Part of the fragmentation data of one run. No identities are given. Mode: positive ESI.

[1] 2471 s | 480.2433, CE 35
144.928|0.05; 160.973|0.05; 168.934|0.06; 300.925|0.10; 305.246|0.12; 311.126|0.07;
313.152|0.04; 318.166|0.16; 341.373|0.08; 351.151|0.05; 359.328|0.09; 380.148|0.04;
388.258|0.04; 395.061|0.05; 401.814|0.07; 408.368|0.22; 417.111|0.06; 418.356|0.07;
421.324|0.10; 436.311|0.12; 437.314|0.09; 438.220|0.12; 444.415|0.17; 445.177|0.21;
446.973|0.05; 450.185|0.05; 462.125|1.00; 463.515|0.13

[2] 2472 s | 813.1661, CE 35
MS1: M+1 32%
271.151|0.28; 317.077|0.16; 359.164|0.05; 433.083|0.32; 478.982|0.03; 519.205|0.04;
547.109|0.07; 565.086|1.00; 589.206|0.02; 594.975|0.05; 607.023|0.04; 637.186|0.04;
651.163|0.04; 663.115|0.01; 681.151|0.36; 727.024|0.05; 768.990|0.01; 777.093|0.02;
795.069|0.06

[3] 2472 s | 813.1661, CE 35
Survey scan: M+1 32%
271.058|0.73; 272.067|0.35; 317.104|0.15; 318.146|0.14; 359.178|0.04; 360.193|0.07;
433.085|0.64; 434.180|0.64; 519.182|0.08; 520.204|0.07; 547.063|0.07; 548.223|0.09;
565.262|0.54; 566.096|0.85; 590.048|0.07; 595.122|0.05; 596.183|0.12; 608.113|0.06;
637.133|0.04; 638.144|0.06; 651.073|0.05; 652.175|0.10; 664.189|0.04; 681.108|0.43;
682.116|1.00; 727.109|0.06; 728.167|0.15; 795.970|0.19

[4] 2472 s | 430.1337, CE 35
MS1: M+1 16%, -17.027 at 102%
126.965|0.30; 173.077|0.15; 185.212|0.30; 236.226|0.21; 249.189|0.09; 258.937|0.45;
267.181|0.31; 300.200|0.44; 329.110|0.26; 341.233|0.41; 343.188|0.17; 344.309|0.12;
348.840|0.57; 355.298|0.29; 356.071|0.22; 366.218|0.29; 385.010|0.49; 386.332|0.17;
394.389|0.53; 395.240|0.32; 396.123|0.12; 400.353|0.21; 402.056|0.18; 411.348|1.00;
412.268|0.82; 413.066|0.22; 413.817|0.17; 415.174|0.09

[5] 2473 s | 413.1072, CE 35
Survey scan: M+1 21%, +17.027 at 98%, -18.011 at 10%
233.171|0.38; 248.811|0.20; 251.026|0.08; 266.892|0.15; 275.291|0.14; 297.036|0.37;
298.808|0.35; 301.278|0.10; 304.933|0.31; 322.311|0.19; 323.088|0.21; 350.295|0.15;
368.174|0.64; 369.375|0.12; 370.152|0.13; 382.315|0.06; 385.142|0.18; 385.905|0.12;
394.753|1.00

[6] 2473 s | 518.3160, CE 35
177.102|0.02; 191.006|0.03; 207.115|0.01; 220.946|0.02; 235.042|0.06; 251.005|0.01;
265.021|0.02; 279.038|0.05; 323.156|0.05; 367.140|0.03; 371.162|0.02; 385.242|0.03;
411.175|0.01; 427.133|0.03; 429.156|0.02; 455.272|0.10; 473.196|1.00; 500.235|0.04

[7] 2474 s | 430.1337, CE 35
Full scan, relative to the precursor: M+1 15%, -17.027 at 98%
178.157|0.09; 225.995|0.25; 248.915|0.15; 253.133|0.12; 256.166|0.13; 267.297|0.14;
274.736|0.12; 276.171|0.05; 278.139|0.09; 279.292|0.14; 284.031|0.17; 287.166|0.06;
296.357|0.11; 301.367|0.05; 316.392|0.08; 321.202|0.06; 341.403|0.05; 342.176|0.15;
364.432|0.05; 367.057|0.21; 375.134|0.12; 377.257|0.07; 385.304|0.35; 386.290|0.12;
395.012|1.00; 411.419|0.32; 412.254|0.60; 412.993|0.36

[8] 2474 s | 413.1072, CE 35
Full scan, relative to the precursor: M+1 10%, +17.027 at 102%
164.918|0.04; 167.150|0.09; 170.884|0.17; 187.101|0.24; 203.173|0.07; 211.820|0.22;
231.950|0.05; 235.045|0.08; 245.011|0.15; 275.328|0.11; 282.341|0.09; 301.282|0.12;
321.074|0.06; 329.144|0.08; 349.310|0.29; 354.165|0.08; 365.326|0.17; 367.310|0.06;
369.275|0.14; 376.365|0.24; 377.333|0.06; 394.429|1.00; 395.188|0.40

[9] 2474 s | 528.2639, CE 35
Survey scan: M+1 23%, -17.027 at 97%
162.979|0.09; 172.136|0.07; 227.268|0.06; 321.144|0.07; 331.974|0.05; 336.174|0.06;
338.975|0.30; 351.303|0.13; 365.133|0.06; 366.304|0.59; 395.392|0.17; 396.217|0.12;
406.702|0.07; 414.288|0.11; 419.900|0.08; 427.343|0.06; 430.236|0.27; 446.476|0.10;
466.022|0.05; 468.434|0.05; 482.314|0.10; 484.453|0.19; 486.587|0.09; 492.164|0.08;
497.995|0.06; 510.284|1.00; 511.171|0.19; 513.094|0.09

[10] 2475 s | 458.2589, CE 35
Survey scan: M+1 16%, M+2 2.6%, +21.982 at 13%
132.997|0.03; 176.962|0.01; 279.124|0.71; 280.118|1.00; 330.126|0.01; 415.179|0.03;
423.300|0.01; 441.103|0.03

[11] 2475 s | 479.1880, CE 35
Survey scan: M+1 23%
174.174|0.02; 231.039|0.03; 247.223|0.03; 252.163|0.03; 281.009|0.02; 297.259|0.03;
299.228|0.06; 310.851|0.02; 317.156|0.81; 322.680|0.03; 323.834|0.03; 332.021|0.02;
335.010|0.02; 350.064|0.03; 368.166|0.02; 398.023|0.02; 413.406|0.05; 417.148|0.04;
418.836|0.07; 426.106|0.02; 433.107|0.02; 437.169|1.00; 443.356|0.17; 444.181|0.27;
451.189|0.04; 461.122|0.49; 462.107|0.03; 469.731|0.04

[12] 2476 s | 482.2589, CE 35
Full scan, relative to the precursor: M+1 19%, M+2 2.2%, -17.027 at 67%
171.063|0.04; 273.003|0.02; 301.088|0.02; 302.288|0.06; 302.903|0.03; 316.132|0.02;
323.307|0.03; 331.334|0.05; 333.024|0.05; 345.208|0.04; 348.313|0.06; 350.194|0.15;
364.148|0.02; 367.812|0.02; 401.337|0.02; 424.325|0.08; 435.992|0.08; 438.454|0.06;
439.236|0.02; 446.407|0.06; 447.398|0.08; 450.324|0.02; 452.216|0.03; 454.371|0.04;
463.687|0.15; 464.395|1.00; 465.116|0.38; 468.114|0.04

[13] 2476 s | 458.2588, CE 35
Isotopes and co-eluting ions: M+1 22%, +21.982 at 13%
133.020|0.04; 134.033|0.01; 172.997|0.02; 177.047|0.01; 279.148|0.82; 280.163|1.00;
415.243|0.02; 441.163|0.03

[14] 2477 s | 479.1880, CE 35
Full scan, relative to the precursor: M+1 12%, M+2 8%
231.134|0.03; 301.805|0.02; 314.317|0.05; 315.152|0.04; 317.154|0.57; 323.121|0.02;
331.107|0.04; 341.341|0.02; 364.327|0.03; 375.021|0.03; 377.283|0.03; 389.198|0.02;
393.081|0.02; 401.312|0.07; 402.388|0.02; 412.725|0.02; 419.215|0.07; 421.265|0.02;
426.290|0.03; 434.486|0.02; 435.292|0.02; 437.293|1.00; 443.182|0.17; 444.129|0.28;
456.709|0.03; 461.205|0.39; 462.376|0.03; 470.306|0.05

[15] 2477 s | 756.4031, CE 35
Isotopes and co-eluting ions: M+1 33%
234.963|0.06; 279.091|0.04; 323.007|0.04; 366.997|0.04; 498.990|0.08; 541.126|1.00;
667.340|0.02; 702.279|0.03; 703.085|0.10; 738.248|0.02

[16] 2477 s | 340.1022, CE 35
174.850|0.01; 199.256|0.01; 207.029|1.00; 230.997|0.04; 249.130|0.01; 266.186|0.01;
280.235|0.02; 287.163|0.02; 304.189|0.05; 304.992|0.26; 307.084|0.01; 321.191|0.03;
322.210|0.03; 330.714|0.02

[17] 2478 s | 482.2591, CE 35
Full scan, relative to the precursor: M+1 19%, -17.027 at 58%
206.803|0.03; 252.122|0.04; 254.074|0.04; 274.316|0.03; 281.257|0.03; 282.119|0.03;
302.113|0.07; 302.988|0.05; 313.184|0.03; 318.167|0.03; 319.153|0.03; 320.188|0.04;
332.719|0.11; 350.124|0.17; 353.202|0.05; 358.307|0.04; 359.259|0.06; 389.915|0.04;
410.995|0.05; 423.413|0.06; 436.480|0.05; 438.198|0.12; 440.081|0.09; 446.393|0.08;
450.860|0.03; 456.692|0.03; 464.466|1.00; 473.280|0.07

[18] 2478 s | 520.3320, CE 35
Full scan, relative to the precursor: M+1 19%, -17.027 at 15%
177.056|0.01; 397.244|0.01; 415.295|0.01; 485.201|0.02; 503.265|1.00

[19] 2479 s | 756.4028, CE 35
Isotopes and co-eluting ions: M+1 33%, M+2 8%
235.145|0.04; 278.986|0.07; 323.060|0.05; 367.091|0.04; 498.582|0.01; 499.187|0.05;
541.055|1.00; 666.513|0.01; 667.296|0.03; 702.700|0.08; 703.309|0.04; 738.377|0.01

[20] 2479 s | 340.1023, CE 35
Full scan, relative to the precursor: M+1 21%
207.042|1.00; 230.916|0.05; 249.015|0.03; 287.096|0.04; 304.822|0.23; 322.358|0.01

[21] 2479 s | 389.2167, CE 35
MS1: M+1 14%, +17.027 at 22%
135.165|0.04; 149.948|0.09; 152.175|0.05; 167.159|0.06; 184.992|0.05; 192.922|0.05;
226.984|0.76; 230.264|0.07; 239.019|0.05; 256.008|0.05; 267.208|0.10; 289.090|0.04;
291.143|0.05; 300.332|0.29; 303.259|0.07; 309.035|0.07; 315.111|0.12; 327.207|0.17;
329.279|0.10; 330.143|0.09; 339.204|0.18; 343.165|0.29; 345.333|0.11; 347.087|0.06;
357.137|0.12; 361.173|0.39; 371.196|1.00; 373.187|0.04

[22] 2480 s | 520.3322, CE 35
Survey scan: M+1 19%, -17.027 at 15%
176.970|0.01; 265.032|0.01; 309.054|0.01; 397.223|0.01; 415.279|0.01; 459.283|0.01;
485.129|0.01; 503.240|1.00

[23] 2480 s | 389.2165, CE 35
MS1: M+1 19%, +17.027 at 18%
150.073|0.10; 171.025|0.11; 176.182|0.05; 189.008|0.22; 191.183|0.07; 213.085|0.10;
221.822|0.09; 222.899|0.06; 246.302|0.05; 247.295|0.09; 252.138|0.14; 266.212|0.05;
268.318|0.07; 272.909|0.04; 302.306|0.10; 302.950|0.06; 311.208|0.04; 313.061|0.13;
318.104|0.10; 319.067|0.06; 329.321|0.27; 345.030|0.25; 353.438|0.12; 356.982|0.27;
358.889|0.04; 361.441|0.32; 371.166|1.00; 380.249|0.06

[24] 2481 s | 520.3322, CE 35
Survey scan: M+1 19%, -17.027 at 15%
310.182|0.01; 460.380|0.01; 486.173|0.01; 503.328|0.10; 504.225|1.00

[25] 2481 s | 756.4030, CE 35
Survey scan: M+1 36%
233.104|0.02; 234.993|0.06; 236.011|0.05; 278.298|0.02; 278.950|0.05; 280.026|0.04;
287.224|0.03; 301.240|0.01; 322.797|0.03; 323.849|0.03; 367.051|0.03; 368.062|0.03;
498.782|0.04; 500.113|0.09; 540.111|0.02; 541.286|0.50; 542.149|1.00; 595.244|0.02;
625.175|0.02; 668.273|0.04; 702.827|0.03; 703.908|0.16; 739.320|0.03

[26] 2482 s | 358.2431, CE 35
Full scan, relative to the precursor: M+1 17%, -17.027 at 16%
224.116|0.02; 341.191|1.00

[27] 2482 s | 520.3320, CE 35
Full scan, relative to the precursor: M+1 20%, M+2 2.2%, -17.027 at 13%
354.111|0.01; 416.282|0.01; 460.326|0.01; 503.688|0.17; 504.351|1.00

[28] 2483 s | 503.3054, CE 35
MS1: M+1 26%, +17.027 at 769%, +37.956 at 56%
161.163|0.03; 175.070|0.11; 177.065|1.00; 179.208|0.06; 195.202|0.03; 218.971|0.11;
221.055|0.44; 223.125|0.06; 239.130|0.07; 255.203|0.47; 265.095|0.43; 267.088|0.04;
283.195|0.12; 309.004|0.37; 311.194|0.05; 323.193|0.08; 327.162|0.12; 353.165|0.21;
355.008|0.04; 371.209|0.19; 378.301|0.08; 397.181|0.18; 415.231|0.57; 417.295|0.03;
441.120|0.09; 459.175|0.81; 485.250|0.24; 494.774|0.04

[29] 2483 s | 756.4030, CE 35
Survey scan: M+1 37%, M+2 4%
235.052|0.06; 235.973|0.02; 278.864|0.07; 279.995|0.06; 287.127|0.04; 322.979|0.04;
324.050|0.03; 367.237|0.03; 368.022|0.02; 463.160|0.01; 499.002|0.05; 500.201|0.08;
541.282|0.46; 542.170|1.00; 551.275|0.01; 595.325|0.04; 625.220|0.03; 668.359|0.05;
691.303|0.01; 703.933|0.15; 713.419|0.03; 739.249|0.05

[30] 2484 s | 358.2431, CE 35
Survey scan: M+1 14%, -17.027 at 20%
341.139|1.00

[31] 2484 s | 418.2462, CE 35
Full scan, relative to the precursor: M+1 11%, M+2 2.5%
128.926|0.02; 170.183|0.03; 242.258|0.01; 271.033|0.02; 285.165|0.03; 301.037|0.02;
303.328|0.01; 326.154|0.02; 333.201|0.03; 345.860|0.01; 351.723|0.04; 358.063|0.02;
359.790|0.04; 365.051|1.00; 367.037|0.02; 376.167|0.04; 382.027|0.03; 383.004|0.09;
386.199|0.02; 386.861|0.02; 389.853|0.04; 390.459|0.05; 391.220|0.03; 400.216|0.22;
401.286|0.05; 403.242|0.03; 404.461|0.06

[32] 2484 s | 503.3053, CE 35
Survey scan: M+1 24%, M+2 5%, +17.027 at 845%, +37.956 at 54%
175.045|0.14; 177.029|0.86; 179.137|0.05; 193.018|0.04; 218.856|0.06; 220.979|0.57;
222.920|0.08; 227.152|0.12; 255.137|0.78; 255.985|0.10; 262.806|0.04; 265.046|0.55;
267.210|0.07; 283.191|0.19; 309.116|0.64; 323.228|0.05; 327.226|0.11; 353.017|0.23;
371.228|0.15; 378.389|0.14; 397.070|0.33; 415.237|0.58; 421.225|0.04; 441.241|0.17;
445.366|0.08; 459.253|1.00; 467.382|0.09; 485.114|0.39

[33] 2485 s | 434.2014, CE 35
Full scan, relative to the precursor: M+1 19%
139.081|0.16; 172.015|0.24; 188.943|0.16; 223.277|0.16; 241.142|0.11; 254.207|0.30;
255.271|0.39; 258.200|0.30; 258.932|0.38; 271.901|0.67; 273.250|0.63; 280.176|0.16;
283.016|0.10; 285.128|0.57; 293.212|0.14; 297.131|0.13; 301.335|0.20; 313.035|0.22;
319.041|0.26; 322.335|0.41; 340.122|0.11; 377.033|0.61; 391.161|0.85; 405.379|0.24;
406.367|0.14; 415.413|1.00; 416.203|0.88; 416.914|0.51

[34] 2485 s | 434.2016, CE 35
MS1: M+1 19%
142.837|0.28; 164.860|0.18; 172.888|0.12; 206.976|0.10; 231.065|0.08; 243.109|0.15;
254.068|0.06; 254.730|0.13; 258.748|0.28; 262.278|0.10; 272.065|0.07; 273.297|0.29;
284.966|0.49; 330.373|0.09; 349.162|0.20; 360.318|0.17; 362.236|0.21; 390.235|0.21;
391.221|0.41; 398.270|0.23; 403.242|0.28; 404.334|0.15; 416.339|1.00; 419.399|0.15;
425.419|0.19

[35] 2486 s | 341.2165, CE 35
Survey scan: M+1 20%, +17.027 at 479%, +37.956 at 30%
103.013|0.47; 127.018|0.01; 133.010|0.56; 137.006|0.03; 147.020|0.96; 174.987|0.02;
176.935|0.38; 179.125|0.01; 190.812|0.11; 207.085|0.53; 208.030|1.00; 209.109|0.05;
220.963|0.16; 231.105|0.05; 232.019|0.03; 234.998|0.10; 248.997|0.02; 253.144|0.27;
265.039|0.07; 271.201|0.01; 281.351|0.01; 287.729|0.03; 297.170|0.19; 305.119|0.10;
305.998|0.12; 309.111|0.04; 311.282|0.01; 323.142|0.18

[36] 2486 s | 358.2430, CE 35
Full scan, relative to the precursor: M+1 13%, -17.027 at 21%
340.956|0.05; 342.213|1.00; 349.857|0.01

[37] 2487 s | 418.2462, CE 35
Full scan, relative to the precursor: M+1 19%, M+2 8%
197.166|0.01; 200.883|0.02; 212.043|0.05; 214.084|0.01; 219.260|0.02; 228.238|0.01;
230.739|0.03; 313.726|0.01; 341.343|0.03; 356.158|0.04; 360.281|0.01; 365.235|1.00;
374.299|0.06; 375.316|0.02; 380.310|0.03; 382.319|0.05; 382.949|0.03; 388.119|0.02;
390.223|0.01; 400.282|0.08; 401.242|0.11; 409.259|0.17

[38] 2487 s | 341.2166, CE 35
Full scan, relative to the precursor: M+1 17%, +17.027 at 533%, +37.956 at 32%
102.945|0.49; 132.980|0.50; 147.042|1.00; 164.887|0.02; 174.964|0.02; 177.004|0.42;
190.879|0.09; 207.029|0.47; 208.139|0.74; 209.162|0.02; 220.985|0.14; 230.974|0.03;
232.077|0.02; 234.761|0.09; 249.020|0.04; 253.180|0.28; 265.067|0.09; 279.064|0.02;
286.846|0.02; 297.126|0.17; 304.290|0.02; 304.917|0.13; 305.990|0.08; 309.216|0.03;
310.994|0.02; 322.256|0.03; 323.140|0.14; 324.224|0.02

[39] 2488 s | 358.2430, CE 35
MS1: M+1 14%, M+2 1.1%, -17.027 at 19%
342.092|1.00

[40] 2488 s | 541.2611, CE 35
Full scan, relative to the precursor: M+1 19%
209.112|0.30; 210.048|0.19; 274.050|0.08; 275.324|0.05; 290.152|0.05; 292.686|0.05;
312.047|0.06; 343.193|0.05; 361.202|0.09; 379.236|0.25; 383.289|0.06; 384.369|0.15;
387.011|0.05; 388.221|0.39; 405.315|0.09; 419.374|0.14; 420.262|0.36; 439.433|0.09;
447.156|0.05; 452.405|0.06; 460.262|0.05; 476.236|0.05; 479.220|0.12; 491.088|0.10;
497.336|0.13; 505.398|0.07; 523.197|1.00; 532.018|0.11

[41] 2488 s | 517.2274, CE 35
205.225|0.03; 223.007|0.06; 355.145|0.07; 365.312|0.02; 385.147|1.00; 396.697|0.01;
481.415|0.01; 499.201|0.11; 508.483|0.02

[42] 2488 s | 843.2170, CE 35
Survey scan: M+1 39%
258.050|0.05; 286.123|0.11; 301.184|1.00; 433.268|0.01; 463.060|0.55; 505.197|0.03;
531.112|0.01; 549.174|0.38; 595.108|0.06; 625.062|0.06; 637.108|0.01; 667.136|0.05;
681.093|0.52; 693.133|0.02; 711.073|0.62; 757.133|0.10; 799.198|0.03; 825.227|0.02

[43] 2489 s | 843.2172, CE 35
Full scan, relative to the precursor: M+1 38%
258.072|0.06; 286.112|0.13; 301.129|1.00; 343.130|0.01; 433.147|0.01; 463.120|0.43;
505.145|0.04; 549.180|0.33; 595.154|0.04; 625.112|0.06; 667.213|0.04; 681.143|0.48;
693.276|0.01; 711.043|0.53; 757.058|0.12; 799.110|0.02; 825.114|0.02

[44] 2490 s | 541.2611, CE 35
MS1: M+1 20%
207.086|0.10; 209.149|0.27; 209.982|0.06; 274.997|0.15; 279.008|0.08; 289.274|0.06;
331.217|0.07; 347.366|0.12; 349.183|0.12; 360.353|0.10; 361.110|0.12; 378.318|0.06;
384.171|0.21; 410.002|0.07; 419.690|0.09; 420.395|0.16; 429.036|0.07; 441.317|0.08;
465.867|0.09; 479.318|0.15; 497.355|0.07; 505.022|0.06; 507.722|0.11; 523.044|1.00;
524.003|0.19; 525.723|0.11; 531.780|0.14; 532.464|0.08

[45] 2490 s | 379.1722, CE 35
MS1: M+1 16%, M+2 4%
139.133|0.16; 146.976|0.32; 163.925|0.16; 193.120|0.28; 210.097|0.14; 217.083|0.52;
225.137|0.13; 230.894|0.24; 249.007|0.20; 257.050|0.16; 258.899|0.26; 287.192|0.30;
289.201|0.44; 293.200|0.56; 298.350|0.13; 317.321|0.23; 321.950|0.23; 323.232|0.34;
333.283|0.27; 334.297|0.52; 343.314|0.16; 350.015|0.12; 352.196|0.44; 355.365|0.45;
356.886|0.33; 360.191|0.13; 361.227|1.00; 361.943|0.14

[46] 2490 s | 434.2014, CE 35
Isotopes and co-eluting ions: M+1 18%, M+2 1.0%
187.132|0.06; 190.175|0.01; 193.974|0.02; 227.200|0.06; 258.761|0.01; 270.971|0.04;
272.257|0.02; 273.227|0.03; 296.317|0.02; 323.005|0.01; 331.378|0.01; 347.123|0.01;
349.170|0.10; 352.772|0.03; 373.304|0.01; 391.220|1.00; 392.121|0.03; 393.293|0.01;
408.241|0.02; 417.277|0.09

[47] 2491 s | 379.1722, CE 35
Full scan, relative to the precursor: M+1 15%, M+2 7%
124.934|0.06; 129.970|0.19; 156.933|0.10; 177.970|0.11; 199.206|0.20; 215.046|0.07;
238.826|0.14; 257.057|0.12; 275.120|0.23; 283.228|0.09; 285.178|0.07; 289.130|0.29;
306.111|0.06; 313.279|0.07; 317.279|0.08; 321.299|0.05; 333.219|0.09; 335.341|0.06;
343.349|0.09; 349.087|0.08; 350.120|0.26; 351.206|0.12; 352.115|0.06; 361.115|1.00;
361.808|0.32; 365.138|0.17; 369.177|0.25; 370.212|0.24

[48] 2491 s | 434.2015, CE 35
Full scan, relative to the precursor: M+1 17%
187.226|0.01; 189.203|0.04; 202.039|0.02; 227.025|0.01; 242.107|0.01; 254.808|0.02;
260.154|0.02; 271.166|0.03; 273.014|0.07; 285.244|0.03; 285.940|0.02; 289.064|0.01;
296.148|0.03; 342.917|0.02; 349.096|0.08; 351.115|0.02; 375.250|0.02; 391.209|1.00;
392.321|0.05; 406.878|0.01; 417.255|0.04; 418.254|0.02

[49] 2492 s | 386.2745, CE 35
133.088|0.03; 147.004|0.05; 177.000|0.03; 221.123|0.01; 223.097|0.03; 224.075|0.04;
234.834|0.01; 253.230|0.02; 265.116|0.02; 297.243|0.02; 341.236|1.00; 358.298|0.01;
368.079|0.02

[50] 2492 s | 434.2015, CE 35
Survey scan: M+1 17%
135.085|0.05; 172.052|0.04; 195.241|0.03; 202.047|0.04; 203.986|0.05; 228.159|0.04;
230.915|0.03; 238.814|0.04; 241.047|0.08; 248.975|0.04; 255.710|0.06; 284.144|0.08;
285.700|0.05; 287.125|0.04; 294.876|0.05; 296.803|0.04; 315.168|0.05; 320.230|0.03;
333.149|0.08; 339.279|0.06; 359.141|0.06; 379.107|0.03; 392.327|0.38; 393.217|0.04;
400.404|0.10; 408.340|0.08; 419.374|1.00; 421.263|0.06

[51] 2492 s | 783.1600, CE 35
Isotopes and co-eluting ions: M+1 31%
287.039|0.84; 301.039|0.06; 310.990|0.02; 329.142|0.06; 353.127|0.02; 377.168|0.02;
431.028|0.02; 449.248|0.02; 453.404|0.02; 517.301|0.11; 535.063|1.00; 555.057|0.02;
577.007|0.04; 588.128|0.02; 599.134|0.02; 601.217|0.01; 607.230|0.04; 621.299|0.02;
651.157|0.03; 712.095|0.01; 716.755|0.02; 721.386|0.02; 734.292|0.02; 738.790|0.02;
746.464|0.03; 747.188|0.06; 764.355|0.11; 765.280|0.14

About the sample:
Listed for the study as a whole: Petroselinum crispum, blank sample
MS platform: LTQ-FT (Thermo Fisher Scientific)
This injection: organism: Petroselinum crispum; treatment: greenhouse grown; cultivar: Paramount
Dataset: LC-MS analysis of parsley
